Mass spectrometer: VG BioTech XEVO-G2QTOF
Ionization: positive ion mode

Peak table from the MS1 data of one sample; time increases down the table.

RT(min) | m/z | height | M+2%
0.07 | 107.949 | 1.4e2 | -
0.09 | 102.015 | 1.6e2 | -
0.10 | 130.009 | 2.3e2 | -
0.11 | 145.929 | 3.4e2 | -
0.12 | 143.957 | 2.1e2 | -
0.12 | 145.934 | 1.6e2 | -
0.13 | 184.990 | 1.4e2 | -
0.13 | 118.942 | 5.0e2 | -
0.14 | 97.964 | 1.7e2 | -
0.14 | 182.959 | 1.6e2 | -
0.15 | 130.008 | 3.4e2 | -
0.15 | 161.968 | 1.7e2 | -
0.15 | 118.946 | 1.5e2 | -
0.16 | 142.119 | 1.5e2 | -
0.16 | 96.961 | 2.1e2 | -
0.17 | 182.966 | 1.4e2 | -
0.17 | 154.991 | 1.3e2 | -
0.20 | 142.963 | 2.1e2 | -
0.21 | 156.964 | 1.9e2 | -
0.22 | 146.935 | 1.9e2 | -
0.22 | 97.970 | 2.3e2 | -
0.23 | 130.004 | 1.9e2 | -
0.24 | 182.987 | 3.0e2 | -
0.24 | 149.930 | 2.0e2 | -
0.24 | 154.967 | 1.8e2 | -
0.24 | 142.966 | 1.6e2 | -
0.25 | 184.982 | 2.2e2 | -
0.25 | 158.010 | 1.5e2 | -
0.26 | 159.967 | 3.8e2 | -
0.26 | 142.957 | 1.7e2 | -
0.28 | 113.958 | 2.0e2 | -
0.28 | 143.953 | 1.8e2 | -
0.28 | 145.932 | 1.7e2 | -
0.28 | 145.928 | 2.5e2 | -
0.28 | 117.936 | 2.5e2 | -
0.29 | 142.960 | 2.3e2 | -
0.31 | 163.937 | 2.5e2 | -
0.32 | 145.932 | 1.9e2 | -
0.35 | 171.992 | 1.4e2 | -
0.35 | 182.984 | 4.9e2 | -
0.38 | 143.958 | 3.5e2 | -
0.38 | 130.005 | 2.1e2 | -
0.38 | 182.962 | 1.5e2 | -
0.38 | 159.966 | 2.8e2 | -
0.38 | 97.965 | 2.3e2 | -
0.40 | 130.011 | 1.5e2 | -
0.40 | 223.061 | 2.0e2 | -
0.41 | 97.968 | 2.9e2 | -
0.41 | 117.934 | 2.5e2 | -
0.41 | 158.006 | 3.0e2 | -
0.41 | 102.012 | 1.5e2 | -
0.42 | 130.008 | 1.9e2 | -
0.42 | 184.989 | 1.4e2 | -
0.43 | 208.940 | 1.3e2 | -
0.44 | 182.957 | 1.8e2 | -
0.44 | 154.968 | 1.4e2 | -
0.47 | 182.961 | 1.7e2 | -
0.47 | 171.992 | 1.4e2 | -
0.48 | 156.964 | 2.3e2 | -
0.48 | 186.982 | 1.4e2 | -
0.50 | 139.964 | 2.8e2 | -
0.50 | 118.945 | 2.4e2 | -
0.50 | 97.969 | 2.0e2 | -
0.51 | 97.968 | 2.1e2 | -
0.51 | 159.964 | 2.8e2 | -
0.51 | 154.967 | 1.6e2 | -
0.52 | 169.977 | 1.3e2 | -
0.52 | 107.950 | 1.8e2 | -
0.52 | 130.011 | 1.6e2 | -
0.52 | 142.958 | 1.6e2 | -
0.53 | 106.990 | 1.3e2 | -
0.53 | 147.930 | 1.3e2 | -
0.53 | 184.981 | 2.0e2 | -
0.53 | 156.966 | 1.6e2 | -
0.54 | 130.007 | 2.8e2 | -
0.55 | 159.965 | 3.4e2 | -
0.55 | 149.931 | 1.4e2 | -
0.55 | 184.984 | 2.1e2 | -
0.56 | 158.002 | 3.8e2 | -
0.56 | 184.958 | 1.6e2 | -
0.57 | 156.961 | 1.9e2 | -
0.59 | 199.988 | 1.4e2 | -
0.59 | 182.958 | 2.3e2 | -
0.60 | 117.935 | 2.4e2 | -
0.61 | 143.957 | 2.8e2 | -
0.62 | 163.938 | 3.8e2 | -
0.62 | 159.961 | 1.7e2 | -
0.62 | 97.966 | 1.6e2 | -
0.62 | 186.981 | 1.3e2 | -
0.63 | 130.007 | 2.2e2 | -
0.63 | 182.962 | 1.4e2 | -
0.65 | 113.963 | 4.6e2 | -
0.65 | 184.986 | 3.1e2 | -
0.66 | 163.942 | 2.9e2 | -
0.66 | 96.959 | 2.5e2 | -
0.66 | 128.950 | 6.2e2 | -
0.67 | 158.000 | 2.3e2 | -
0.67 | 142.964 | 1.3e2 | -
0.68 | 143.961 | 3.3e2 | -
0.68 | 159.964 | 2.3e2 | -
0.68 | 107.949 | 1.9e2 | -
0.68 | 97.970 | 1.6e2 | -
0.68 | 140.993 | 1.3e2 | -
0.70 | 146.168 | 2.3e2 | -
0.73 | 255.940 | 4.2e2 | -
0.75 | 134.996 | 7.7e2 | -
0.75 | 82.014 | 7.2e2 | -
0.75 | 88.989 | 5.8e2 | -
0.75 | 87.993 | 5.6e2 | -
0.75 | 94.045 | 5.1e2 | -
0.75 | 66.019 | 4.2e2 | -
0.75 | 107.000 | 3.7e2 | -
0.75 | 315.954 | 3.1e2 | -
0.75 | 100.024 | 2.7e2 | -
0.87 | 181.071 | 6.6e2 | -
0.88 | 102.054 | 7.9e2 | -
0.88 | 109.028 | 5.7e2 | -
0.90 | 176.102 | 3.2e2 | -
0.93 | 193.069 | 6.2e2 | -
0.93 | 225.018 | 5.2e2 | -
0.93 | 87.044 | 4.2e2 | -
0.93 | 129.052 | 4.2e2 | -
0.93 | 462.186 | 2.6e2 | -
0.93 | 83.048 | 2.2e2 | -
0.93 | 205.077 | 1.7e2 | -
0.95 | 295.103 | 7.2e2 | -
0.95 | 117.055 | 6.8e2 | -
0.95 | 199.062 | 6.3e2 | -
0.95 | 186.076 | 6.2e2 | -
0.95 | 256.078 | 6.1e2 | -
0.95 | 129.056 | 5.9e2 | -
0.95 | 99.043 | 5.5e2 | -
0.95 | 189.040 | 5.3e2 | -
0.95 | 115.038 | 5.2e2 | -
0.95 | 166.086 | 5.0e2 | -
0.95 | 69.033 | 4.1e2 | -
0.95 | 263.092 | 3.9e2 | -
0.95 | 139.038 | 3.7e2 | -
0.95 | 396.147 | 3.5e2 | -
0.95 | 490.173 | 3.4e2 | -
0.95 | 158.115 | 3.3e2 | -
0.95 | 166.074 | 3.3e2 | -
0.95 | 705.178 | 3.0e2 | -
0.95 | 167.091 | 2.9e2 | -
0.95 | 176.093 | 2.9e2 | -
0.95 | 448.169 | 2.8e2 | -
0.95 | 322.150 | 2.6e2 | -
0.95 | 178.107 | 2.5e2 | -
0.95 | 289.098 | 2.5e2 | -
0.95 | 147.062 | 2.0e2 | -
0.95 | 133.049 | 2.0e2 | -
0.95 | 276.110 | 1.7e2 | -
0.95 | 273.115 | 1.4e2 | -
0.96 | 100.039 | 7.7e2 | -
0.96 | 70.065 | 6.4e2 | -
0.96 | 215.141 | 5.6e2 | -
0.96 | 174.073 | 4.3e2 | -
0.96 | 202.106 | 4.2e2 | -
0.96 | 344.132 | 3.9e2 | -
0.96 | 111.043 | 3.3e2 | -
0.96 | 101.059 | 3.2e2 | -
0.96 | 204.124 | 3.2e2 | -
0.96 | 181.052 | 3.2e2 | -
0.96 | 160.111 | 3.0e2 | -
0.96 | 513.127 | 2.6e2 | -
0.96 | 300.147 | 2.4e2 | -
0.96 | 223.063 | 2.0e2 | -
0.96 | 130.086 | 1.9e2 | -
0.96 | 172.096 | 1.8e2 | -
0.96 | 175.058 | 1.6e2 | -
0.96 | 186.113 | 1.6e2 | -
0.96 | 466.186 | 1.4e2 | -
0.98 | 275.994 | 4.3e2 | -
0.98 | 160.100 | 4.2e2 | -
0.98 | 287.079 | 4.1e2 | -
0.98 | 805.173 | 3.9e2 | -
0.98 | 226.075 | 3.1e2 | -
0.98 | 130.123 | 2.8e2 | -
0.98 | 220.119 | 2.3e2 | -
0.98 | 307.042 | 2.2e2 | -
0.98 | 396.019 | 1.4e2 | -
0.98 | 306.000 | 1.3e2 | -
1.00 | 463.060 | 4.3e2 | -
1.00 | 307.078 | 4.3e2 | -
1.00 | 302.060 | 2.9e2 | -
1.00 | 367.189 | 2.8e2 | -
1.01 | 174.110 | 2.8e2 | -
1.01 | 352.132 | 1.9e2 | -
1.01 | 361.050 | 1.7e2 | -
1.02 | 463.066 | 5.2e2 | -
1.02 | 204.089 | 3.4e2 | -
1.02 | 344.095 | 2.7e2 | -
1.02 | 465.059 | 1.6e2 | -
1.02 | 161.043 | 1.4e2 | -
1.06 | 263.018 | 7.0e2 | -
1.06 | 405.008 | 3.7e2 | -
1.06 | 495.008 | 2.7e2 | -
1.06 | 172.066 | 1.5e2 | -
1.06 | 203.058 | 1.3e2 | -
1.08 | 172.976 | 2.2e2 | -
